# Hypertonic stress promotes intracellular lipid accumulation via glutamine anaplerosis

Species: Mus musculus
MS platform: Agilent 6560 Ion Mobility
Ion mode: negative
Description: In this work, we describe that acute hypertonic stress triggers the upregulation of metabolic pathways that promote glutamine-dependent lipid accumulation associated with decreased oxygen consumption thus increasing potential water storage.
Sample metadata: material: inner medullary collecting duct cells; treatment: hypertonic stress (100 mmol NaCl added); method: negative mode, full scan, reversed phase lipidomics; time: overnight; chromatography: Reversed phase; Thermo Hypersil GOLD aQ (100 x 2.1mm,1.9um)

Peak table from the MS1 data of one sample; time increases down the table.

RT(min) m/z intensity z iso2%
4.96 174.9557 8.1e3 - -
4.96 1088.6957 8.1e3 - -
4.97 997.6244 1.5e4 1 -
4.97 557.3214 1.4e4 1 -
5.01 608.3181 1.6e4 1 -
5.04 1023.6397 1.3e4 1 28
5.06 530.3175 2.1e4 1 -
5.06 947.6093 8.3e3 1 -
5.07 973.6251 2.4e4 1 22
5.07 339.2899 9.9e3 - -
5.11 535.3052 1.3e4 - -
5.12 623.3200 2.4e4 1 -
5.12 538.3503 1.2e4 1 -
5.14 980.6694 2.9e4 1 18
5.16 512.3624 2.6e4 - -
5.16 641.3771 2.2e4 1 -
5.16 1030.6843 1.6e4 1 -
5.16 1100.7738 1.6e4 - -
5.17 1623.1255 1.3e4 1 50
5.17 571.3769 9.4e3 - -
5.17 1093.7305 9.3e3 - -
5.19 583.3336 1.1e4 - -
5.21 634.3342 1.4e4 1 -
5.21 1056.6997 1.1e4 1 -
5.22 321.2110 1.0e4 - -
5.24 423.3839 1.8e4 1 -
5.24 1049.6557 9.1e3 1 -
5.27 999.6408 2.6e4 1 21
5.27 1013.7282 2.4e4 1 20
5.31 664.4184 2.4e4 1 -
5.32 971.6813 1.3e4 1 -
5.32 553.3249 1.1e4 - -
5.32 418.3068 1.1e4 - -
5.34 546.2814 1.4e4 1 -
5.34 557.3021 1.1e4 - -
5.36 957.5950 2.6e4 1 -
5.36 271.2276 2.1e4 - -
5.36 135.0310 1.2e4 - -
5.37 369.3003 8.9e3 - -
5.39 257.2260 8.1e3 - -
5.42 437.0169 9.1e3 - -
5.44 713.3513 1.6e4 1 -
5.44 532.3437 1.1e4 1 -
5.44 622.3714 8.3e3 - -
5.44 335.0062 7.9e3 - -
5.45 418.2948 1.2e4 - -
5.45 690.4344 1.1e4 1 -
5.45 483.0176 8.3e3 - -
5.45 399.0084 8.3e3 - -
5.49 379.0085 8.3e3 - -
5.50 516.3112 2.2e4 1 -
5.50 1005.6867 1.1e4 - -
5.52 959.6452 1.3e4 1 -
5.54 594.3419 1.9e4 - -
5.54 543.3413 1.3e4 - -
5.57 313.0051 8.7e3 - -
5.59 297.2434 2.0e4 1 -
5.59 331.0005 8.4e3 - -
5.60 554.3453 2.9e4 1 -
5.60 917.6353 2.4e4 1 -
5.62 491.3228 1.9e4 - -
5.62 1080.6715 1.4e4 1 -
5.62 694.4291 1.4e4 1 -
5.65 919.6495 1.4e4 1 -
5.65 269.0025 8.4e3 - -
5.65 490.3290 8.1e3 - -
5.67 600.3843 2.3e4 1 -
5.67 1033.7175 8.9e3 1 -
5.69 875.5872 8.5e3 1 -
5.70 943.6492 1.1e4 1 -
5.70 506.2865 1.0e4 1 -
5.70 877.6027 8.3e3 - -
5.74 945.6662 2.1e4 1 -
5.74 466.2942 1.8e4 1 -
5.75 1059.7335 1.3e4 1 -
5.79 580.3613 1.9e4 1 -
5.79 435.2875 1.3e4 - -
5.79 620.3584 9.0e3 1 -
5.79 241.0089 8.8e3 - -
5.80 517.3368 1.3e4 1 -
5.80 512.3336 1.2e4 1 -
5.84 353.0078 8.7e3 - -
5.84 491.0196 8.3e3 - -
5.84 483.0195 8.1e3 - -
5.84 283.0037 8.1e3 - -
5.85 625.3360 1.1e4 - -
5.85 298.9936 8.2e3 - -
5.89 227.2014 1.5e4 - -
5.90 623.4158 2.2e4 1 -
5.90 449.3121 1.3e4 - -
5.90 445.0155 8.6e3 - -
5.90 395.2207 8.5e3 - -
5.90 407.0121 8.5e3 - -
5.90 305.0081 8.4e3 - -
5.92 229.1961 9.9e3 - -
5.92 276.9925 9.6e3 - -
5.92 481.0178 8.2e3 - -
5.94 429.0152 8.5e3 - -
5.94 495.0199 8.0e3 - -
5.95 286.9989 1.1e4 - -
5.95 347.0074 8.5e3 - -
5.97 618.3775 2.4e4 1 -
5.97 254.9875 9.8e3 - -
5.97 492.3096 9.2e3 - -
5.97 329.0054 8.5e3 - -
5.97 285.0013 8.4e3 - -
6.02 335.0047 8.9e3 - -
6.02 337.0074 8.0e3 - -
6.04 537.3196 2.3e4 1 -
6.04 375.0061 9.3e3 - -
6.05 994.9366 1.1e4 - -
6.05 369.0034 9.9e3 - -
6.05 397.0123 9.8e3 - -
6.05 419.0122 8.7e3 - -
6.05 453.0155 8.5e3 - -
6.07 453.3944 1.2e4 - -
6.07 399.0113 8.6e3 - -
6.07 355.2849 8.0e3 - -
6.09 475.3269 1.3e4 - -
6.09 352.1950 1.3e4 - -
6.09 299.2587 1.1e4 - -
6.10 381.0090 8.5e3 - -
6.12 477.3426 1.3e4 - -
6.12 401.0093 1.1e4 - -
6.14 264.9952 9.7e3 - -
6.14 387.0145 9.5e3 - -
6.14 173.0453 9.4e3 - -
6.14 433.3317 9.1e3 - -
6.15 597.0287 8.2e3 - -
6.17 274.9987 9.3e3 - -
6.19 724.4409 9.4e3 - -
6.19 666.3978 8.2e3 - -
6.20 540.3660 2.5e4 1 -
6.20 579.0277 9.3e3 - -
6.20 517.0204 8.2e3 - -
6.20 477.0193 8.1e3 - -
6.22 259.2430 3.0e4 1 -
6.22 474.2860 1.4e4 1 -
6.22 401.0131 9.3e3 - -
6.22 304.9979 8.8e3 - -
6.22 244.9957 8.2e3 - -
6.23 381.3371 1.6e4 - -
6.23 585.3494 1.5e4 - -
6.23 371.2192 1.2e4 - -
6.23 431.0137 8.9e3 - -
6.25 636.3501 2.0e4 1 -
6.25 518.3253 8.8e3 - -
6.27 459.3226 2.4e4 1 -
6.27 413.0128 8.7e3 - -
6.28 549.3636 1.7e4 1 -
6.28 230.9877 8.8e3 - -
6.28 231.0040 8.1e3 - -
6.30 450.2988 1.1e4 - -
6.30 622.3723 8.1e3 - -
6.33 399.0146 8.0e3 - -
6.35 1003.6720 1.9e4 1 -
6.35 281.0007 1.0e4 - -
6.37 452.3142 1.1e4 - -
6.42 548.2967 2.6e4 1 -
6.42 1029.6872 1.4e4 1 -
6.43 534.3561 1.8e4 1 -
6.47 485.3394 1.7e4 1 -
6.48 413.0104 8.0e3 - -
6.50 719.5637 1.7e4 1 -
6.52 291.2325 2.4e4 1 -
6.52 692.4500 1.6e4 1 -
6.52 411.3474 1.1e4 - -
6.52 427.0189 8.3e3 - -
6.57 354.3015 1.2e4 - -
6.58 1044.9327 1.1e4 - -
6.58 295.0053 8.0e3 - -
6.65 299.2587 1.4e4 - -
6.65 439.0133 8.1e3 - -
6.68 650.4031 9.7e3 - -
6.70 331.0034 9.5e3 - -
6.70 325.0027 9.5e3 - -
6.70 369.0050 8.7e3 - -
6.70 297.0021 8.0e3 - -
6.72 533.3436 2.6e4 - -
6.73 445.3170 1.6e4 - -
6.73 273.0097 9.6e3 - -
6.73 399.0120 9.0e3 - -
6.73 254.9879 8.8e3 - -
6.73 429.0157 8.3e3 - -
6.75 483.0201 8.0e3 - -
6.77 359.0044 1.1e4 - -
6.78 620.3928 2.6e4 1 -
6.78 337.0072 8.1e3 - -
6.80 267.2328 1.5e4 - -
6.82 349.0076 8.4e3 - -
6.82 230.9876 8.2e3 - -
6.83 242.9886 1.1e4 - -
6.83 265.0088 8.0e3 - -
6.85 299.0026 9.4e3 - -
6.87 331.0052 9.2e3 - -
6.87 665.3553 8.2e3 - -
6.88 241.0077 1.1e4 - -
6.90 303.0031 8.1e3 - -
6.93 357.0041 1.1e4 - -
6.93 722.4607 9.1e3 - -
6.93 582.3773 9.0e3 - -
6.93 622.3714 7.9e3 - -
6.95 437.3037 1.3e4 1 -
6.98 273.0097 9.3e3 - -
7.01 471.0160 8.6e3 - -
7.05 369.0030 9.8e3 - -
7.05 276.9955 9.6e3 - -
7.06 368.3166 8.6e3 - -
7.08 580.3982 1.4e4 1 -
7.08 285.0004 8.5e3 - -
7.11 335.0084 8.5e3 - -
7.13 287.0000 1.1e4 - -
7.15 303.0021 8.7e3 - -
7.15 274.9986 8.0e3 - -
7.16 369.0076 9.7e3 - -
7.16 283.0037 9.6e3 - -
7.16 304.9971 9.4e3 - -
7.16 267.0003 8.3e3 - -
7.18 521.0215 9.3e3 - -
7.20 569.0254 8.9e3 - -
7.21 264.9912 8.9e3 - -
7.21 329.0034 8.2e3 - -
7.23 638.5768 1.2e4 - -
7.25 415.2861 9.7e3 - -
7.26 216.9914 8.0e3 - -
7.28 394.3325 1.4e4 - -
7.30 477.3428 1.3e4 - -
7.30 551.4668 1.1e4 - -
7.30 411.3474 1.1e4 - -
7.30 326.1877 9.2e3 - -
7.30 295.0033 8.9e3 - -
7.30 273.0979 8.3e3 - -
7.31 173.0452 1.7e4 - -
7.31 245.1025 1.1e4 - -
7.31 333.0094 9.7e3 - -
7.31 433.3316 8.6e3 - -
7.31 312.1719 8.5e3 - -
7.31 523.4702 8.5e3 - -
7.31 257.1752 8.2e3 - -
7.31 469.3880 8.1e3 - -
7.33 293.2483 1.2e4 - -
7.33 357.1893 1.0e4 - -
7.33 313.2378 9.8e3 - -
7.33 327.2526 9.4e3 - -
7.33 509.4208 9.4e3 - -
7.33 341.2319 8.1e3 - -
7.35 665.5891 1.1e4 - -
7.35 493.0187 9.6e3 - -
7.35 715.0398 8.7e3 - -
7.35 343.0077 8.3e3 - -
7.36 327.0045 8.8e3 - -
7.38 286.9998 1.0e4 - -
7.38 545.0234 1.0e4 - -
7.40 515.0214 1.0e4 - -
7.40 214.9950 9.5e3 - -
7.40 397.0115 9.1e3 - -
7.40 273.0087 8.5e3 - -
7.41 251.0100 9.2e3 - -
7.41 276.9978 9.0e3 - -
7.41 267.0032 8.8e3 - -
7.41 429.0164 8.8e3 - -
7.43 691.6051 2.1e4 1 -
7.43 427.0158 1.0e4 - -
7.43 303.0080 8.2e3 - -
7.45 435.0132 1.0e4 - -
7.45 605.0297 8.8e3 - -
7.45 263.0061 8.3e3 - -
7.45 219.0042 8.1e3 - -
7.46 365.0121 9.3e3 - -
7.46 375.0097 9.2e3 - -
7.46 653.0369 8.5e3 - -
7.46 279.0041 8.4e3 - -
7.46 245.0014 8.3e3 - -
7.48 305.0069 8.7e3 - -
7.48 615.0305 8.4e3 - -
7.50 357.1837 1.2e4 - -
7.50 231.0869 1.1e4 - -
7.50 287.1168 1.1e4 - -
7.50 689.0379 9.7e3 - -
7.50 315.1442 9.6e3 - -
7.50 491.2763 8.9e3 - -
7.50 259.1182 8.7e3 - -
7.50 129.9756 8.7e3 - -
7.50 369.3006 8.4e3 - -
7.50 467.3725 8.2e3 - -
7.50 417.2128 8.1e3 - -
7.50 387.1653 8.0e3 - -
7.51 265.1476 2.4e4 - -
7.51 994.5876 1.6e4 1 -
7.51 387.2012 1.5e4 - -
7.51 431.2273 1.3e4 - -
7.51 155.0710 1.2e4 - -
7.51 185.0813 1.1e4 - -
7.51 345.1551 1.1e4 - -
7.51 445.2429 1.1e4 - -
7.51 111.0449 1.0e4 - -
7.51 447.2222 1.0e4 - -
7.51 403.1962 1.0e4 - -
7.51 1094.9294 1.0e4 - -
7.51 475.2553 1.0e4 - -
7.51 299.1491 9.9e3 - -
7.51 293.1770 9.4e3 - -
7.51 461.2365 9.2e3 - -
7.51 433.2413 9.0e3 - -
7.51 276.9922 8.7e3 - -
7.51 359.1698 8.7e3 - -
7.51 511.4343 8.6e3 - -
7.51 371.1696 8.6e3 - -
7.51 331.1755 8.5e3 - -
7.51 429.2111 8.4e3 - -
7.51 381.1753 8.3e3 - -
7.51 433.2099 8.1e3 - -
7.51 315.1799 8.0e3 - -
7.51 809.0471 7.9e3 - -
7.53 165.0189 2.7e4 - -
7.53 299.2586 1.9e4 - -
7.53 297.1522 1.8e4 - -
7.53 551.3795 1.7e4 1 -
7.53 339.1997 1.6e4 - -
7.53 489.2730 1.5e4 - -
7.53 788.5427 1.5e4 1 -
7.53 139.0067 1.3e4 - -
7.53 666.5097 1.3e4 1 -
7.53 329.1601 1.2e4 - -
7.53 415.2319 1.2e4 - -
7.53 127.0399 1.2e4 - -
7.53 341.1818 1.1e4 - -
7.53 317.1596 1.1e4 - -
7.53 327.1720 1.0e4 - -
7.53 439.3772 9.9e3 - -
7.53 321.0083 9.9e3 - -
7.53 389.1807 9.7e3 - -
7.53 557.0268 9.5e3 - -
7.53 481.4251 9.4e3 - -
7.53 393.0116 9.3e3 - -
7.53 497.4201 8.8e3 - -
7.53 505.2629 8.8e3 - -
7.53 449.2370 8.2e3 - -
7.53 139.0763 8.2e3 - -
7.53 487.2523 8.1e3 - -
7.53 315.0065 8.0e3 - -
7.55 459.2295 1.7e4 - -
7.55 373.1859 1.2e4 - -
7.55 471.0161 1.2e4 - -
7.55 645.0307 1.1e4 - -
7.55 481.0178 1.0e4 - -
7.55 397.3319 9.8e3 - -
7.55 299.1855 8.5e3 - -
7.55 901.0543 8.2e3 - -
7.55 567.4623 7.9e3 - -
7.56 369.0041 1.1e4 - -
7.56 445.0159 1.1e4 - -
7.56 669.4553 1.0e4 - -
7.56 711.0386 9.4e3 - -
7.56 363.0120 9.3e3 - -
7.56 199.0039 9.2e3 - -
7.56 813.0485 9.1e3 - -
7.56 841.0493 9.0e3 - -
7.56 539.0262 8.4e3 - -
7.56 831.0503 8.2e3 - -
7.58 423.3840 2.3e4 1 -
7.58 333.0108 1.1e4 - -
7.58 499.0191 1.1e4 - -
7.58 503.0190 9.8e3 - -
7.58 457.0161 9.4e3 - -
7.58 461.0186 8.6e3 - -
7.58 244.9979 8.4e3 - -
7.58 801.0470 8.2e3 - -
7.61 146.9657 1.3e4 - -
7.61 449.0156 1.1e4 - -
7.61 561.0242 1.0e4 - -
7.61 533.0234 9.6e3 - -
7.61 487.3548 9.6e3 - -
7.61 353.0072 9.6e3 - -
7.63 319.2641 2.2e4 - -
7.63 469.0215 1.0e4 - -
7.64 315.0020 8.5e3 - -
7.66 501.0214 9.9e3 - -
7.66 329.0064 8.4e3 - -
7.68 441.0135 9.7e3 - -
7.68 241.0051 9.1e3 - -
7.68 254.9944 8.8e3 - -
7.69 286.9997 1.2e4 - -
7.69 533.2920 9.2e3 - -
7.69 293.0032 8.3e3 - -
7.71 325.2747 1.3e4 - -
7.71 242.9918 9.8e3 - -
7.73 281.0011 1.1e4 - -
7.73 271.0035 8.5e3 - -
7.73 295.0050 8.0e3 - -
7.74 357.2795 8.8e3 - -
7.74 283.0061 8.5e3 - -
7.76 321.0090 1.0e4 - -
7.78 648.4238 1.2e4 - -
7.78 361.0098 9.9e3 - -
7.78 337.0080 9.2e3 - -
7.78 222.9992 8.0e3 - -
7.78 229.0080 8.0e3 - -
7.79 536.3650 9.4e3 - -
7.81 254.9870 1.1e4 - -
